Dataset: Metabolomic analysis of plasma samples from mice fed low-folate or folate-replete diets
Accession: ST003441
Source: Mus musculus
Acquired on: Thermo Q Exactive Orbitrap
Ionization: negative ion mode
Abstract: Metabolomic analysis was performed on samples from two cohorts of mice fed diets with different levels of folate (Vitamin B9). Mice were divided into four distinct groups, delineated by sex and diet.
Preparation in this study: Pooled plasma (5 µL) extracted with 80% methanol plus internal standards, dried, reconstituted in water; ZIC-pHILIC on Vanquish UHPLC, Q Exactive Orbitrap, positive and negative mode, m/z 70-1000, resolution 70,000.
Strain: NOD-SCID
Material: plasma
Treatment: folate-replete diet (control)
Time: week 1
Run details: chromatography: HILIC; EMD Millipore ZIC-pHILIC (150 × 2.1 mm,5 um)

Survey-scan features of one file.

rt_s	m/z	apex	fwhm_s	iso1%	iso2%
587	72.009	5.8e4	12	-	-
587	170.083	4.9e4	41	-	-
587	450.160	4.9e4	6	-	-
587	208.010	4.7e4	8	-	-
587	234.922	4.6e4	14	-	-
589	170.997	5.0e5	47	-	-
589	446.153	2.8e5	9	18	-
589	282.008	1.7e5	9	-	-
589	210.932	1.3e5	21	-	-
589	77.029	1.2e5	9	-	-
589	355.979	1.0e5	9	-	-
589	235.067	1.0e5	7	-	-
589	307.116	9.2e4	21	-	-
589	174.955	8.1e4	16	-	-
589	873.611	7.4e4	69	-	-
589	279.998	6.7e4	9	-	-
589	292.085	6.5e4	9	-	-
589	337.968	6.4e4	9	-	-
589	182.013	5.4e4	9	-	-
589	308.043	5.1e4	12	-	-
589	310.903	5.0e4	13	-	-
589	221.155	4.8e4	42	-	-
590	139.007	3.4e5	53	-	-
590	897.412	2.6e5	16	22	-
590	340.068	1.7e5	13	29	-
590	556.167	1.4e5	9	29	-
590	238.109	1.2e5	61	-	-
590	238.040	1.0e5	9	-	-
590	236.031	7.9e4	9	-	-
590	98.398	5.2e4	7	-	-
590	302.056	4.8e4	7	-	-
590	465.992	4.7e4	5	-	-
590	104.032	4.6e4	9	-	-
590	277.145	4.5e4	47	-	-
591	382.101	4.0e5	9	17	-
591	194.906	1.7e5	19	-	-
591	301.114	1.3e5	7	-	-
591	465.305	1.2e5	46	33	-
591	293.043	7.5e4	11	-	-
591	189.041	7.5e4	29	-	-
591	146.039	7.1e4	8	-	-
591	388.015	6.9e4	9	-	-
591	273.071	6.4e4	5	-	-
591	201.077	6.2e4	46	-	-
591	299.057	5.6e4	9	-	-
591	219.993	5.6e4	9	-	-
591	260.078	5.6e4	9	-	-
591	152.053	4.8e4	6	-	-
591	390.982	4.3e4	25	-	-
592	212.835	1.7e5	93	-	-
592	337.079	1.2e5	14	-	-
592	191.057	1.0e5	32	-	-
592	307.105	9.0e4	9	-	-
592	131.076	5.5e4	9	-	-
592	326.026	4.8e4	9	-	-
592	411.127	4.8e4	7	-	-
593	494.177	1.2e5	11	-	-
593	320.012	8.5e4	12	-	-
593	397.990	7.3e4	12	-	-
593	127.077	7.0e4	105	-	-
593	342.141	4.1e4	7	-	-
593	214.035	3.9e4	12	-	-
594	488.163	1.9e5	12	20	-
594	107.067	1.9e5	11	-	-
594	129.033	1.5e5	11	-	-
594	133.046	6.7e4	11	-	-
594	151.063	6.0e4	9	-	-
594	343.078	6.0e4	11	-	-
594	404.003	5.0e4	11	-	-
594	305.052	3.9e4	20	-	-
594	337.063	3.9e4	8	-	-
596	151.057	4.2e5	12	-	-
596	102.056	4.2e5	11	-	-
596	349.138	2.5e5	9	-	-
596	385.177	1.8e5	12	21	-
596	321.086	1.6e5	12	-	-
596	299.104	1.5e5	13	-	-
596	321.096	1.4e5	9	-	-
596	315.082	1.3e5	9	-	-
596	327.110	5.1e4	6	-	-
596	323.063	4.8e4	34	-	-
596	357.135	4.2e4	8	-	-
596	184.062	3.9e4	43	-	-
597	343.124	4.3e5	9	9	-
597	168.028	3.2e5	14	-	-
597	365.106	1.8e5	9	-	-
597	157.062	1.5e5	12	-	-
597	371.121	1.3e5	9	-	-
597	165.092	8.6e4	63	-	-
597	356.041	6.9e4	8	-	-
597	343.113	6.3e4	8	-	-
597	959.689	5.1e4	5	-	-
597	387.142	4.7e4	8	-	-
597	267.012	4.6e4	13	-	-
597	214.069	4.6e4	7	-	-
597	208.021	4.5e4	13	-	-
597	562.186	3.8e4	7	-	-
598	348.055	2.7e5	14	15	-
598	516.206	2.6e5	14	28	-
598	175.086	1.2e5	11	-	-
598	329.125	1.2e5	54	-	-
598	132.080	1.1e5	11	-	-
598	131.089	8.8e4	6	-	-
598	321.143	7.1e4	8	-	-
598	359.099	4.3e4	7	-	-
598	272.884	4.2e4	27	-	-
598	213.187	4.0e4	35	-	-
598	184.002	3.9e4	8	-	-
599	177.041	2.4e5	15	-	-
599	393.149	1.1e5	9	-	-
599	309.081	1.1e5	26	-	-
599	239.116	9.4e4	9	-	-
599	568.246	9.1e4	8	-	-
599	212.045	9.1e4	12	-	-
599	426.032	7.5e4	14	-	-
599	269.076	6.5e4	8	-	-
599	302.036	4.8e4	13	-	-
599	203.068	4.5e4	11	-	-
599	131.043	4.4e4	8	-	-
599	185.046	3.8e4	19	-	-
600	283.105	3.9e5	12	12	-
600	185.057	1.0e5	13	-	-
600	268.050	9.5e4	13	-	-
600	211.098	4.8e4	54	-	-
600	363.133	3.9e4	14	-	-
601	306.077	3.7e5	28	12	-
601	236.063	1.4e5	14	-	-
601	182.059	5.2e4	22	-	-
601	155.035	4.9e4	12	-	-
601	305.088	4.8e4	11	-	-
603	300.050	4.9e5	13	9	-
603	142.051	1.5e5	12	-	-
603	334.119	1.3e5	6	-	-
603	267.073	1.2e5	13	-	-
603	336.899	8.8e4	22	-	-
603	329.109	5.7e4	6	-	-
603	251.004	4.6e4	6	-	-
603	141.056	3.9e4	11	-	-
604	258.921	1.5e5	15	-	-
604	134.050	1.4e5	9	-	-
604	182.044	1.0e5	7	-	-
604	474.148	7.5e4	6	-	-
604	155.947	4.9e4	8	-	-
604	356.101	4.2e4	5	-	-
604	94.983	3.9e4	13	-	-
605	92.048	3.3e5	9	-	-
605	136.038	3.1e5	8	-	-
605	136.044	2.1e5	8	-	-
605	119.017	1.9e5	8	-	-
605	133.028	1.8e5	8	-	-
605	115.004	1.4e5	13	-	-
605	479.158	1.3e5	8	-	-
605	119.030	1.1e5	7	-	-
605	388.984	9.2e4	5	-	-
605	139.045	7.9e4	9	-	-
605	94.982	7.8e4	14	-	-
605	199.016	4.7e4	6	-	-
605	98.398	4.1e4	6	-	-
606	115.040	4.7e5	12	-	-
606	154.013	1.3e5	6	-	-
606	245.013	1.2e5	13	-	-
606	297.071	1.2e5	5	-	-
606	624.149	9.6e4	19	28	-
606	331.127	4.4e4	12	-	-
606	240.001	4.1e4	7	-	-
606	200.057	3.8e4	6	-	-
607	297.896	2.1e5	6	-	-
607	332.918	2.1e5	5	-	-
607	256.071	2.0e5	7	-	-
607	218.068	1.7e5	7	-	-
607	392.885	1.6e5	6	-	-
607	410.896	1.2e5	5	-	-
607	278.053	9.6e4	7	-	-
607	282.969	8.7e4	6	-	-
607	235.995	8.0e4	6	-	-
607	252.019	6.7e4	14	-	-
607	290.100	6.7e4	13	-	-
607	221.067	6.5e4	33	-	-
607	272.055	6.0e4	9	-	-
607	277.057	5.9e4	9	-	-
607	254.940	5.7e4	5	-	-
607	243.063	5.5e4	9	-	-
607	513.123	5.4e4	7	-	-
607	192.989	5.3e4	7	-	-
607	272.089	4.4e4	8	-	-
607	372.972	4.3e4	8	-	-
607	404.939	3.8e4	6	-	-
608	374.874	2.9e5	7	-	-
608	248.984	2.4e5	7	-	-
608	326.962	2.2e5	6	-	-
608	212.963	2.1e5	7	-	-
608	156.031	1.5e5	18	-	-
608	241.005	1.4e5	7	-	-
608	501.069	9.5e4	8	-	-
608	236.925	7.2e4	8	-	-
608	286.094	4.0e4	6	-	-
608	260.126	3.9e4	8	-	-
610	312.956	2.2e5	8	-	-
610	254.035	1.4e5	12	-	-
610	294.945	1.4e5	9	-	-
610	241.095	9.0e4	11	-	-
610	264.041	8.8e4	11	-	-
610	291.084	5.6e4	5	-	-
610	256.024	4.6e4	5	-	-
610	341.904	4.0e4	15	-	-
611	252.989	3.5e5	8	-	-
611	274.971	2.5e5	8	-	-
611	276.934	1.4e5	9	-	-
611	265.148	6.6e4	65	-	-
611	296.948	5.9e4	11	-	-
611	343.021	5.7e4	5	-	-
611	240.935	5.4e4	12	-	-
611	378.935	5.2e4	8	-	-
611	154.999	4.8e4	12	-	-
611	380.899	4.2e4	6	-	-
611	527.056	4.1e4	11	-	-
612	360.869	4.4e5	13	14	-
612	223.924	4.3e5	12	-	-
612	283.890	3.3e5	13	18	-
612	326.898	2.1e5	13	19	-
612	229.012	2.0e5	11	-	-
612	300.902	2.0e5	13	-	-
612	180.900	1.3e5	12	-	-
612	266.909	9.6e4	12	-	-
612	356.953	8.4e4	7	-	-
612	420.835	7.4e4	12	-	-
612	325.902	7.4e4	11	-	-
612	348.903	6.6e4	6	-	-
612	202.036	5.9e4	9	-	-
612	396.028	5.6e4	14	-	-
612	343.996	5.6e4	11	-	-
612	366.881	4.8e4	12	-	-
612	136.992	4.7e4	35	-	-
612	269.804	4.5e4	9	-	-
612	224.879	4.4e4	11	-	-
612	358.917	4.4e4	6	-	-
613	266.921	3.9e5	8	-	-
613	288.903	3.8e5	11	-	-
613	205.913	3.3e5	11	22	-
613	308.878	3.2e5	9	-	-
613	350.867	2.9e5	6	-	-
613	348.891	2.5e5	11	16	9
613	206.910	2.2e5	11	-	-
613	244.939	2.1e5	8	-	-
613	342.858	2.1e5	12	-	-
613	268.885	1.8e5	8	-	-
613	224.928	1.3e5	11	-	-
613	287.895	1.3e5	8	-	-
613	82.979	1.2e5	9	-	-
613	326.888	1.2e5	8	-	-
613	364.873	1.2e5	9	-	-
613	102.957	1.1e5	16	-	-
613	424.840	1.0e5	6	-	-
613	186.903	1.0e5	12	-	-
613	392.867	9.2e4	11	-	-
613	288.892	9.1e4	8	-	-
613	354.913	8.4e4	9	-	-
613	136.933	6.4e4	16	-	-
613	386.855	5.7e4	7	-	-
613	838.544	5.5e4	11	-	-
613	171.003	5.1e4	11	-	-
613	268.087	5.0e4	9	-	-
613	368.845	5.0e4	8	-	-
613	162.964	4.5e4	8	-	-
613	840.557	4.3e4	15	-	-
613	171.906	4.1e4	11	-	-
613	264.880	3.9e4	7	-	-
614	292.063	3.3e5	16	9	-
614	244.906	3.3e5	9	-	-
614	224.921	2.8e5	11	-	-
614	73.030	2.0e5	42	-	-
614	203.835	1.7e5	86	-	-
614	248.920	1.3e5	11	-	-
614	370.886	1.2e5	9	-	-
614	312.892	1.2e5	8	-	-
614	164.961	1.1e5	8	-	-
614	169.908	9.9e4	14	-	-
614	370.873	9.7e4	9	-	-
614	648.203	8.5e4	15	-	-
614	406.830	7.9e4	7	-	-
614	408.858	7.8e4	11	-	-
614	330.903	7.0e4	7	-	-
614	200.913	6.7e4	11	-	-
614	162.950	6.5e4	7	-	-
614	350.880	6.5e4	9	-	-
614	428.845	5.3e4	5	-	-
614	304.877	5.3e4	9	-	-
614	162.890	5.2e4	6	-	-
614	390.859	4.8e4	6	-	-
614	372.849	4.8e4	6	-	-
614	476.823	4.7e4	6	-	-
614	178.874	4.3e4	16	-	-
614	390.870	4.2e4	7	-	-
614	120.967	4.0e4	18	-	-
615	284.888	2.3e5	13	-	-
615	262.916	1.4e5	13	-	-
615	322.884	6.3e4	9	-	-
615	160.957	6.1e4	19	-	-
615	362.865	5.1e4	11	-	-
617	314.959	8.1e4	14	-	-
617	239.060	4.1e4	70	-	-
617	412.852	4.0e4	8	-	-
617	343.858	4.0e4	9	-	-
618	356.087	1.8e5	8	-	-
618	340.904	1.5e5	18	-	-
618	378.069	1.3e5	9	-	-
618	398.044	8.9e4	6	-	-
618	206.921	8.6e4	15	-	-
618	322.893	6.9e4	19	-	-
618	890.576	4.4e4	8	-	-
618	460.052	4.0e4	7	-	-
619	159.952	2.7e5	18	-	-
619	256.094	1.4e5	11	-	-
619	262.926	1.1e5	19	-	-
619	272.001	7.2e4	8	-	-
619	120.955	6.2e4	18	-	-
619	259.023	6.2e4	12	-	-
619	418.882	4.7e4	15	-	-
619	339.908	4.6e4	15	-	-
619	275.102	4.0e4	6	-	-
619	228.903	3.9e4	7	-	-
619	98.398	3.8e4	5	-	-
620	190.019	3.3e5	9	-	-
620	185.057	3.0e5	9	-	-
620	160.949	1.7e5	18	-	-
620	180.935	6.5e4	17	-	-
620	400.051	5.0e4	9	-	-
620	261.039	4.5e4	16	-	-
620	285.050	4.5e4	5	-	-
620	585.145	4.3e4	7	-	-
621	112.041	5.0e5	9	7	-
621	237.929	4.5e5	9	21	-
621	218.919	3.7e5	11	-	-
621	203.068	3.7e5	11	7	-
621	332.918	3.3e5	8	16	-
621	238.927	3.1e5	9	-	-
621	297.896	2.8e5	8	-	-
621	392.885	2.2e5	7	20	-
621	210.029	1.9e5	9	-	-
621	298.894	1.6e5	8	-	-
621	410.896	1.4e5	8	-	-
621	115.044	9.2e4	9	-	-
621	142.950	7.2e4	18	-	-
621	194.026	6.9e4	8	-	-
621	141.067	6.6e4	11	-	-
621	277.057	5.1e4	12	-	-
621	209.013	4.7e4	13	-	-
621	470.862	4.3e4	6	-	-
621	219.919	4.3e4	19	-	-
621	138.861	4.3e4	20	-	-
621	313.994	4.1e4	7	-	-
623	296.087	1.9e5	11	-	-
623	166.015	1.9e5	8	-	-
623	122.025	1.3e5	8	-	-
623	133.015	1.2e5	11	-	-
623	357.105	1.2e5	11	-	-
623	254.940	9.7e4	8	-	-
623	98.398	3.9e4	11	-	-
623	488.873	3.9e4	5	-	-
624	193.036	3.0e5	12	-	-
624	194.906	1.2e5	19	-	-
624	157.015	8.0e4	13	-	-
624	296.039	6.3e4	12	-	-
624	232.011	5.9e4	8	-	-
624	103.004	5.9e4	15	-	-
624	225.050	5.7e4	11	-	-
624	197.959	5.3e4	33	-	-
624	278.999	4.7e4	7	-	-
624	208.922	4.7e4	20	-	-
624	327.986	3.9e4	11	-	-
625	222.008	2.7e5	9	-	-
625	251.004	2.3e5	9	-	-
625	328.982	1.7e5	8	-	-
625	164.057	7.6e4	11	-	-
625	243.099	5.9e4	11	-	-
625	324.946	5.5e4	8	-	-
626	208.935	1.3e5	13	-	-
626	168.991	7.2e4	12	-	-
626	286.913	5.1e4	14	-	-
626	250.008	4.5e4	11	-	-
626	246.969	3.8e4	8	-	-
627	198.955	1.7e5	32	-	-
627	163.074	1.0e5	18	-	-
627	260.024	9.2e4	13	-	-
627	327.034	6.2e4	12	-	-
627	406.904	4.2e4	15	-	-
627	210.932	3.9e4	13	-	-
627	196.071	3.8e4	11	-	-
628	258.039	1.1e5	12	-	-
628	155.947	9.0e4	17	-	-
628	298.914	6.8e4	24	-	-
628	468.960	6.8e4	17	-	-
628	220.937	5.0e4	21	-	-
628	218.811	4.3e4	13	-	-
628	216.811	3.9e4	14	-	-
630	232.925	3.6e5	14	-	-
630	258.921	2.2e5	26	-	-
630	173.958	1.7e5	15	16	-
630	372.972	1.2e5	28	-	-
630	162.961	8.0e4	15	-	-
